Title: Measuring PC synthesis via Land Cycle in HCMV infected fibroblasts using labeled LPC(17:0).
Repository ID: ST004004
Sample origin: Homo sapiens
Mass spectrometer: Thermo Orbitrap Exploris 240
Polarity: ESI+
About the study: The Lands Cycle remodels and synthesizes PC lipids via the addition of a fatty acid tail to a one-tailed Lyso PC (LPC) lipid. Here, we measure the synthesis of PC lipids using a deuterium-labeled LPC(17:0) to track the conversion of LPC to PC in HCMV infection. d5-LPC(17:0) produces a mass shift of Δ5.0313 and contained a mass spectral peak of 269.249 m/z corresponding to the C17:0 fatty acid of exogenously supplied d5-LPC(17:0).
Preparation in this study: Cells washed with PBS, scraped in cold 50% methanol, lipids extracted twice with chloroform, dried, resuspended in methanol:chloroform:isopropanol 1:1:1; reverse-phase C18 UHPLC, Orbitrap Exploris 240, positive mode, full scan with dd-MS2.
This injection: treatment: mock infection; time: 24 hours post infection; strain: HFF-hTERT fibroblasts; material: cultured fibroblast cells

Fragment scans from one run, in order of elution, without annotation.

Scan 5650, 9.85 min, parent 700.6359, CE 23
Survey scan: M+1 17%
93.0722 18
102.1274 22
168.2181 21
214.0229 21
216.0027 19
239.0951 24
283.2986 20
369.1229 42
426.3652 34
427.3698 37
454.3995 36
455.4003 43
482.4269 38
483.4311 56
507.1339 24
510.4596 65
511.4611 100
538.4894 23
539.4944 44
655.2590 20

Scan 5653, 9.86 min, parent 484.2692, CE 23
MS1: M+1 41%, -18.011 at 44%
89.0600 9
108.9745 6
138.1299 7
240.8824 6
326.0547 7
329.3453 7
388.2335 7
399.1758 11
451.4583 8
467.3558 10
484.2747 100

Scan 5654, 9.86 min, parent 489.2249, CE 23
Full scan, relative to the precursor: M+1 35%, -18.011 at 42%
131.9824 1
295.2961 1
377.1883 2
382.1119 1
400.9839 2
433.2505 2
489.2254 100

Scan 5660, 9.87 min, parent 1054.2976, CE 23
149.0451 13
167.0553 7
221.0844 39
222.0855 7
225.0430 20
239.0950 29
281.0512 26
282.0520 7
295.1038 14
299.0619 67
300.0634 17
341.0189 14
355.0701 100
356.0699 52
359.0285 23
360.0289 11
415.0365 18
416.0385 13
429.0887 36
430.0891 21
503.1083 11
504.1088 12

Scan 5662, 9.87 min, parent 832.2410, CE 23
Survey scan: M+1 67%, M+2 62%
102.1275 5
128.9305 5
184.0732 73
188.1491 5
194.7728 5
221.0847 13
239.0952 18
281.0514 12
299.0620 23
355.0703 100
359.0289 15
415.0377 14
426.8051 8
429.0895 20
642.2344 5
668.1367 5
745.4730 10

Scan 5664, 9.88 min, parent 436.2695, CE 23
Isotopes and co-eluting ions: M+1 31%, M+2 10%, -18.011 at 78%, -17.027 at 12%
86.0761 77
87.9743 76
198.1687 100
246.1152 90
271.8579 89

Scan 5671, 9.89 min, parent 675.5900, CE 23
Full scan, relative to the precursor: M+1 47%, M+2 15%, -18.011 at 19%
89.0596 1
675.5942 100

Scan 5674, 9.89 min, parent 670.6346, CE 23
72.9396 11
102.1277 77
253.0936 11
369.2996 29
382.3721 12
397.3318 22
425.3619 15
453.3940 47
481.4254 97
509.4559 100
630.5936 11

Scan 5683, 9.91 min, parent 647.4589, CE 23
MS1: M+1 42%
441.2914 1
647.4584 100

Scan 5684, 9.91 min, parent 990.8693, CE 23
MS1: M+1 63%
218.7402 27
379.2189 27
726.8470 29
922.7249 100

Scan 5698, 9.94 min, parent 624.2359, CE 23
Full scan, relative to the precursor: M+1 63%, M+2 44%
65.9444 47
221.0845 73
229.8592 58
239.0952 100
295.1031 88
369.1212 50

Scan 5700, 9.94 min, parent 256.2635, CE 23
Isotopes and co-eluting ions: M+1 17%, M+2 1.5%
256.2633 100

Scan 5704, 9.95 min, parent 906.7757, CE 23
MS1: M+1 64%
174.8933 20
184.0731 100
266.2577 17
325.0091 16
325.2940 18
337.8613 16
430.0894 23
516.3586 17
575.4947 22
576.5068 26
577.5146 45
578.5229 62
579.5267 55
590.4848 20
600.5078 24
601.5125 38
617.5051 40
857.7493 19

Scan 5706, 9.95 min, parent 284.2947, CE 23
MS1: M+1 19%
284.2947 100

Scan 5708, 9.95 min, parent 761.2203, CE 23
184.0733 100
299.0626 5
300.0627 5
301.0601 5
463.3781 6

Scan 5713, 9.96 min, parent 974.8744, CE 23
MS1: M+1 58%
102.1277 100
184.0735 5

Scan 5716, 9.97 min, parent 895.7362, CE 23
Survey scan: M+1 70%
100.9750 1
149.0861 1
184.0734 1
350.4239 1
447.0521 1
465.5482 1
493.8937 1
597.1929 1
639.4901 1
781.0541 1
895.7355 100

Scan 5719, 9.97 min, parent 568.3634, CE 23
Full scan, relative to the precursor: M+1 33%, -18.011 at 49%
147.0022 78
156.9253 90
159.9424 94
473.7486 100

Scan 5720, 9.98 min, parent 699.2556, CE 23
102.1275 63
104.0859 8
221.0853 18
222.0871 9
239.0943 14
295.1042 14
331.1595 9
349.3976 8
369.1218 8
397.3314 36
417.6708 9
425.3622 31
426.3661 15
453.3943 16
481.4258 43
482.4301 16
509.4564 100
510.4597 27
537.4858 53
538.4926 19
643.5883 15
657.9289 9

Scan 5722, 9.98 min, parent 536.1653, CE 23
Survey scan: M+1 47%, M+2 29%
80.0270 25
83.9895 21
174.1625 29
180.1176 24
202.0657 46
281.0520 46
299.0618 100
415.0385 56
497.7107 24

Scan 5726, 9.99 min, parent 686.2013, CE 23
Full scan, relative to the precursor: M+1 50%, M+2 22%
73.0466 5
149.0446 4
221.0842 11
239.0948 12
241.0910 4
299.0608 9
301.0615 4
341.0193 6
342.0185 8
343.0163 7
355.0697 28
356.0712 20
357.0679 30
359.0281 25
360.0287 12
361.0270 19
429.0887 48
430.0893 38
431.0867 100
491.0527 9
646.7704 5
686.2026 10

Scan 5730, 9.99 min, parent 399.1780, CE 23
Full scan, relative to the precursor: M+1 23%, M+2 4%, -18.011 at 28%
116.1067 1
134.1174 1
380.3521 1
381.3567 1
399.1776 100

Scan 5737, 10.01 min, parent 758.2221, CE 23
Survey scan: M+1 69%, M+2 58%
149.0449 10
167.0556 9
184.0733 36
221.0843 16
225.0433 8
239.0951 18
281.0507 36
295.1040 8
299.0616 100
341.0173 11
355.0698 45
359.0283 39
369.1227 5
415.0364 46
429.0887 63
503.1071 59
758.2211 7

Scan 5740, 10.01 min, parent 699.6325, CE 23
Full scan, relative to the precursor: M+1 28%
80.9478 32
102.1279 61
221.0847 55
223.2845 29
239.0951 39
281.0500 29
295.1031 35
296.1032 34
299.0610 30
369.1209 34
370.1223 53
384.7258 30
425.3611 34
426.3674 33
455.6869 30
510.4597 100
538.4932 52
643.5850 49
657.6059 38

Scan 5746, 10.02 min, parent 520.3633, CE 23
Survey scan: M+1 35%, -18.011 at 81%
58.0812 80
69.1275 86
99.0950 94
126.4864 81
152.4849 77
153.6296 77
156.4753 100
209.8533 85
235.5495 86
245.5440 92
254.6055 88

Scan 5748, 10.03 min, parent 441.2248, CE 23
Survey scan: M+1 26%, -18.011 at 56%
51.9501 1
95.9603 1
158.8003 1
194.1053 1
209.8712 1
222.8411 1
236.1462 1
383.9992 1
441.2245 100

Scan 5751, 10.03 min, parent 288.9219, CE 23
57.0048 30
90.9766 70
151.8915 37
171.0143 37
176.0889 31
220.9343 100

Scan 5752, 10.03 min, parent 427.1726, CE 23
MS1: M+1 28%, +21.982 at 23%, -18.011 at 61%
312.0860 3
427.1725 100

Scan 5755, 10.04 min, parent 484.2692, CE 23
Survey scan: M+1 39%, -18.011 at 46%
89.0599 14
106.8996 7
133.0852 10
160.1582 7
191.2137 8
229.2168 10
252.2250 8
260.2851 7
268.1849 7
304.9427 7
467.3570 12
484.2746 100

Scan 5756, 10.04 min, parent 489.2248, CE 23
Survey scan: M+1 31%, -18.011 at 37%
71.9886 1
80.0106 1
127.0348 1
344.3945 1
377.1867 2
400.9865 2
410.7528 1
433.2507 2
439.8304 1
489.2253 100

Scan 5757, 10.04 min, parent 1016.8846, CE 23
123.3847 84
136.7083 89
151.5298 82
165.5945 84
512.8885 92
574.1185 100

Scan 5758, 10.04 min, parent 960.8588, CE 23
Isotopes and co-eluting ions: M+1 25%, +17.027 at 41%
102.1277 98
107.9523 87
111.8443 100
266.1035 84
275.2321 85
393.8040 74
435.3770 76
483.0507 81
558.1834 94
690.6163 79
951.6610 79

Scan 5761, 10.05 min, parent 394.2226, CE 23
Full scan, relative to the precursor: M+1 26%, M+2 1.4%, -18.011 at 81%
54.9975 58
104.8491 60
177.0416 54
209.1172 100
238.9705 59
281.8530 68
353.2091 62

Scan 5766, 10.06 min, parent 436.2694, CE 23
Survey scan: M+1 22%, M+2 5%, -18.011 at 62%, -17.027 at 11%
51.6816 84
52.8616 94
56.7740 78
65.3671 95
84.6640 96
118.4901 93
125.6754 84
126.8537 89
135.6433 91
152.7372 74
299.0525 100

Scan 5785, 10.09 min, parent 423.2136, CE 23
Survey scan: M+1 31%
60.8853 1
70.0453 2
89.0597 2
103.0878 1
202.0655 2
423.2139 100

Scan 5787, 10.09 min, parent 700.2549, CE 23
83.9683 35
94.0638 31
102.1279 71
113.0381 36
181.9245 32
239.0950 38
350.8610 30
371.1185 62
406.1231 34
424.7968 33
482.4290 46
509.4571 48
510.4588 100
538.4921 36
644.5909 52

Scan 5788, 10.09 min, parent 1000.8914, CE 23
105.8549 82
129.1613 77
203.8678 90
311.9615 87
372.8567 78
396.7898 100
599.5026 99
609.9236 80
727.8124 80

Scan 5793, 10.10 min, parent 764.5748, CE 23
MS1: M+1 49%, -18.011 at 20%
96.9746 6
102.1276 100
110.1344 5
196.9630 6
262.1330 6
269.2022 6
276.8118 6
279.7357 5
400.3488 6
483.2056 6
607.3905 16
663.4534 19

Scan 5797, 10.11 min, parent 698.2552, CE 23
102.1278 89
176.0412 17
195.0023 15
221.0840 34
239.0946 50
262.8630 13
295.1037 48
299.0629 14
299.9664 15
369.1217 52
397.3303 72
425.3633 35
453.3930 34
481.4242 50
509.4571 100
537.4878 100

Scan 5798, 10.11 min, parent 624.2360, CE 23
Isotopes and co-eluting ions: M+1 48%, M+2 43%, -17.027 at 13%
71.8949 44
107.9458 51
130.1528 42
223.2772 58
239.0953 100
295.1043 93
369.1211 85
386.8427 43
481.0534 56
578.6268 47

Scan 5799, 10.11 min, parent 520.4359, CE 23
58.9916 96
67.9270 84
73.0657 82
172.1797 84
176.2259 95
191.1078 98
225.1352 86
237.1803 89
447.6564 95
499.1282 100

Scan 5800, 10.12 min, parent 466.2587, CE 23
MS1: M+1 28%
52.0518 87
70.9942 79
119.9078 89
120.9465 100
294.7057 83
445.9549 94

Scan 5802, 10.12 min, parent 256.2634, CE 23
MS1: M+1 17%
256.2632 100

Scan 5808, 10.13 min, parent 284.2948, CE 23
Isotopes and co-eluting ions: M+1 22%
284.2946 100

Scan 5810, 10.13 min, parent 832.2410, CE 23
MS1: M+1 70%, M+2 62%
167.0557 6
184.0737 15
203.0706 5
221.0843 12
225.0429 7
239.0953 19
281.0515 14
295.1022 7
299.0619 24
355.0701 100
359.0308 7
415.0381 15
424.8937 6
429.0900 16
503.1099 10
745.4739 6

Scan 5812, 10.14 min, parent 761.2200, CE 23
184.0733 100
299.0622 7
300.0619 6
301.0599 5
357.0672 4
417.0341 4
431.0876 6
432.0876 4
504.1082 5
506.1063 7

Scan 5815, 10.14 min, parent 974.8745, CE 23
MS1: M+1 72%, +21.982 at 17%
102.1277 100
184.0731 4

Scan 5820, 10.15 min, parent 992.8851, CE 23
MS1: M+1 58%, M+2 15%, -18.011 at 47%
202.0886 95
203.0705 48
318.0361 56
434.2795 46
809.7537 100
933.7357 71

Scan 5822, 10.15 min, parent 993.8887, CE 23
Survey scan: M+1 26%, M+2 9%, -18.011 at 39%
151.9528 24
172.0500 29
193.9153 27
221.0846 100
239.0944 64
295.1033 97
299.0613 31
316.0967 31
369.1228 59
419.8775 26
469.7420 27

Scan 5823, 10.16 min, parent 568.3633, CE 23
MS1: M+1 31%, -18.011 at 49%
64.9908 87
66.9526 93
289.6907 91
371.2196 84
483.2728 100
535.7441 91

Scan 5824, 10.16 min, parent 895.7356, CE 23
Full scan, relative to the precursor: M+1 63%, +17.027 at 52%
96.0720 3
107.0816 2
356.3713 3
395.0413 2
457.7530 2
601.5162 6
613.4812 5
726.2289 3
895.7354 100

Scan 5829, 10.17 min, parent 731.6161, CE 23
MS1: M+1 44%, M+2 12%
143.1029 1
184.0732 5
257.9719 1
307.8333 1
351.8679 1
536.1619 1
695.7993 1
731.6153 100

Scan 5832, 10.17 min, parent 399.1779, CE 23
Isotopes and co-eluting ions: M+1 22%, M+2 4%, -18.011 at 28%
116.1069 1
134.1175 2
380.3526 1
381.3546 1
399.1775 100

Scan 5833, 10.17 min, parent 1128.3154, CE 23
149.0449 7
167.0556 8
221.0842 27
225.0423 14
239.0950 31
281.0505 23
295.1035 10
299.0614 37
341.0189 8
355.0698 100
359.0281 27
369.1215 4
415.0359 16
429.0885 68
489.0554 4
503.1080 12

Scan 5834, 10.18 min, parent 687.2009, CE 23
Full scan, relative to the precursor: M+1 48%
195.8189 13
203.0703 13
310.1940 13
338.3415 34
350.3418 15
355.0696 22
356.0702 44
357.0682 28
358.0680 25
359.0296 20
360.0289 16
361.0263 21
362.0266 24
429.0878 35
430.0890 71
431.0862 100
432.0862 100
589.6876 16
613.9539 15
687.2013 16

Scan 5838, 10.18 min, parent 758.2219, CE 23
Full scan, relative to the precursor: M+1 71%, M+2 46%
149.0452 9
167.0557 7
184.0733 37
221.0844 12
225.0431 7
239.0950 22
281.0509 32
295.1033 11
299.0617 100
341.0177 13
355.0699 39
359.0284 39
415.0367 43
429.0887 65
503.1070 56
758.2230 7

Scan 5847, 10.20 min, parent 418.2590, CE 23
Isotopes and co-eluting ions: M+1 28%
67.5637 93
73.8767 83
80.4108 79
119.4165 89
207.8776 90
254.3916 76
360.5818 100

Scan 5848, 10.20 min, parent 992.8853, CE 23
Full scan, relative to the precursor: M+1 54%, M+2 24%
187.8923 81
533.4534 93
637.7646 94
701.5602 100
717.4589 84
894.3055 87
917.1362 93

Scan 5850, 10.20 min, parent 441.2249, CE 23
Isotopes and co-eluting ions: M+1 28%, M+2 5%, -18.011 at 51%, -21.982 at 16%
66.9837 1
187.1585 1
284.0963 1
441.2245 100

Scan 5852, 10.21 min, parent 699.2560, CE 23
102.1275 89
140.0946 16
141.0265 14
239.0947 22
295.1035 25
296.1041 29
369.1210 17
370.1236 19
397.3328 54
425.3632 59
453.3943 34
481.4245 59
482.4285 24
509.4546 100
510.4586 55
527.9765 16
537.4876 58
538.4907 36
603.6088 14
643.5875 30
657.6005 27
